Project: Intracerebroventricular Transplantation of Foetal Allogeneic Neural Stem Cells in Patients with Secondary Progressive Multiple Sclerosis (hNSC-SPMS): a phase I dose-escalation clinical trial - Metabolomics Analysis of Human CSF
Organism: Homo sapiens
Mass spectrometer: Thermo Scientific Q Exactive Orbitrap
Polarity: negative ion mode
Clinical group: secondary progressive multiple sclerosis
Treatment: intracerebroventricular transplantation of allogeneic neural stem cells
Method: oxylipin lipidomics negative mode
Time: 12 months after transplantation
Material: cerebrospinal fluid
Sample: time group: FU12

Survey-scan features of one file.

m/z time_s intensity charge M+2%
127.0753 131 2.2e4 - -
377.9509 131 2.2e4 - -
307.9844 131 1.5e5 - -
121.0283 131 1.2e5 - -
281.9686 131 6.9e4 - -
435.0825 131 3.0e4 - -
285.1347 131 2.5e4 - -
356.9875 131 2.1e4 - -
199.0972 131 5.7e4 - -
307.9685 131 3.7e4 - -
168.9886 131 2.6e4 - -
225.1130 132 3.2e4 - -
245.1031 132 2.8e4 - -
407.2079 132 3.6e4 - -
422.0710 132 3.6e4 - -
299.1503 132 3.0e4 - -
329.1610 132 2.3e4 - -
315.1453 132 2.2e4 - -
348.0339 133 3.2e4 - -
185.0997 133 2.4e4 - -
327.9753 133 2.4e4 - -
224.0122 133 5.3e4 - -
213.1130 133 5.1e4 - -
211.0974 133 4.4e4 - -
275.1506 133 4.7e4 - -
316.9482 133 2.5e4 - -
138.0186 134 1.2e5 - -
167.1070 134 2.3e4 - -
141.0911 134 2.2e4 - -
214.1446 135 2.8e5 1 -
539.2502 135 4.6e4 - -
168.0295 135 3.8e4 - -
236.9121 135 2.1e4 - -
223.3764 135 1.3e5 - -
222.6782 135 5.0e4 - -
257.1034 135 4.7e4 - -
298.9541 135 3.9e4 - -
387.0976 135 3.6e4 - -
342.9642 135 3.0e4 - -
278.0148 135 2.7e4 - -
335.9609 135 2.5e4 - -
389.9389 135 2.3e4 - -
344.9610 135 2.1e4 - -
277.0158 135 2.3e5 - -
535.9971 135 2.1e5 1 26
329.9274 135 1.9e5 - -
339.9561 135 1.9e5 - -
242.0378 135 1.8e5 1 -
226.0065 135 1.7e5 - -
287.0447 135 1.5e5 - -
243.0358 135 1.3e5 - -
279.0128 135 1.2e5 - -
227.0043 135 1.2e5 - -
485.9779 135 9.1e4 1 -
331.9245 135 8.7e4 - -
311.0030 135 8.3e4 - -
343.9621 135 8.3e4 - -
222.6832 135 7.3e4 - -
291.0162 135 6.8e4 - -
309.0141 135 5.6e4 - -
296.9590 135 5.5e4 - -
340.9651 135 5.4e4 - -
365.9039 135 4.9e4 - -
459.9993 135 4.6e4 - -
507.9598 135 4.5e4 - -
330.9265 135 4.0e4 - -
285.0036 135 3.9e4 - -
331.0090 135 3.9e4 - -
331.0710 135 3.7e4 - -
171.0193 135 3.6e4 - -
283.0863 135 3.3e4 - -
232.9884 135 3.1e4 - -
297.9566 135 2.9e4 - -
324.9918 135 2.8e4 - -
333.9336 135 2.8e4 - -
118.9316 135 2.7e4 - -
340.9553 135 2.7e4 - -
141.0547 135 2.6e4 - -
199.0219 135 2.5e4 - -
288.0442 135 2.4e4 - -
343.1765 135 2.3e4 - -
283.1190 135 2.2e4 - -
174.0013 135 2.1e4 - -
367.9009 136 3.3e4 - -
383.9825 136 2.6e4 - -
142.9952 136 2.1e4 - -
551.1483 136 4.7e4 - -
375.1662 136 2.9e4 - -
645.1311 136 2.4e4 - -
207.9308 136 5.8e4 - -
267.0725 136 2.8e4 - -
313.1662 136 2.1e4 - -
172.1052 137 2.8e4 - -
229.0689 137 2.4e4 - -
189.9563 137 2.1e4 - -
263.0087 137 2.4e4 - -
331.2242 137 2.3e4 - -
118.9257 137 6.4e4 - -
176.9615 137 2.2e4 - -
153.0912 138 3.7e4 - -
239.0904 138 3.2e4 - -
171.1019 139 2.2e5 - -
259.0829 139 4.2e4 - -
183.1020 139 3.8e4 - -
290.9406 139 2.3e4 - -
297.0753 139 3.0e5 1 41
406.0211 139 8.2e4 1 -
364.0217 139 7.6e4 - -
506.0371 139 7.3e4 1 -
351.1305 139 5.6e4 - -
361.0237 139 4.9e4 - -
576.1161 139 4.8e4 - -
323.0543 139 4.4e4 - -
385.9636 139 4.2e4 - -
487.1830 139 3.2e4 - -
329.0737 139 3.0e4 - -
179.9356 139 2.7e4 - -
387.9607 139 2.5e4 - -
277.0935 139 2.3e4 - -
150.9878 139 7.1e4 - -
341.0648 139 5.1e4 - -
405.1921 139 5.0e4 - -
303.1455 139 4.4e4 - -
395.9921 139 3.8e4 - -
243.0877 139 3.3e4 - -
363.0240 139 3.2e4 - -
282.9950 139 3.0e4 - -
305.0886 139 2.8e4 - -
302.0053 139 2.7e4 - -
329.1761 139 2.7e4 - -
351.0685 139 2.7e4 - -
283.1556 139 2.7e4 - -
404.0419 139 2.6e4 - -
301.0060 140 1.5e5 - -
261.5392 140 4.1e4 - -
303.0030 140 2.4e4 - -
300.0258 140 8.0e4 - -
301.0234 140 5.9e4 - -
269.1398 140 3.2e4 - -
353.0139 140 3.1e4 - -
389.1823 140 2.5e4 - -
216.1239 141 3.4e4 - -
273.1353 141 3.3e4 - -
407.2079 142 1.6e5 1 -
257.1396 142 5.1e4 - -
166.0865 142 3.4e4 - -
331.1919 142 2.7e4 - -
225.9153 142 2.7e4 - -
152.9776 142 5.4e4 - -
250.9818 143 2.1e4 - -
227.1287 143 4.7e4 - -
143.0339 143 2.3e4 - -
118.9256 143 6.1e4 - -
245.1396 143 3.5e4 - -
411.1583 144 2.1e5 1 30
159.9782 144 3.5e4 - -
311.1270 144 2.6e4 - -
465.2129 144 2.5e4 - -
428.0931 144 2.5e4 - -
201.1128 144 1.8e5 1 -
185.0423 144 2.9e4 - -
391.0733 144 2.4e4 - -
164.9304 144 2.3e4 - -
222.6794 145 1.4e5 - -
223.3753 145 1.1e5 1 -
240.0642 145 5.7e4 - -
447.0644 145 4.2e4 - -
271.2282 145 3.3e4 - -
216.9663 145 2.4e4 - -
270.2157 145 2.3e4 - -
169.0500 145 2.3e4 - -
535.9969 145 3.2e5 1 25
226.0066 145 1.9e5 - -
242.0378 145 1.6e5 - -
243.0358 145 1.5e5 - -
227.0042 145 1.4e5 - -
291.0161 145 1.4e5 - -
365.9039 145 1.3e5 1 68
375.9328 145 1.1e5 - -
277.0158 145 1.1e5 - -
385.9619 145 1.0e5 1 -
357.0078 145 9.5e4 - -
343.9620 145 9.0e4 - -
331.0091 145 9.0e4 - -
485.9778 145 8.0e4 - -
340.9641 145 7.9e4 - -
287.0447 145 7.5e4 - -
309.0141 145 6.0e4 - -
465.1103 145 5.3e4 - -
279.0128 145 5.2e4 - -
383.9824 145 4.5e4 - -
377.9296 145 4.5e4 - -
403.1979 145 3.9e4 - -
283.0864 145 3.8e4 - -
329.9273 145 3.6e4 - -
756.0748 145 3.5e4 - -
333.9335 145 3.5e4 - -
342.9645 145 3.4e4 - -
459.9993 145 3.0e4 - -
447.0828 145 2.7e4 - -
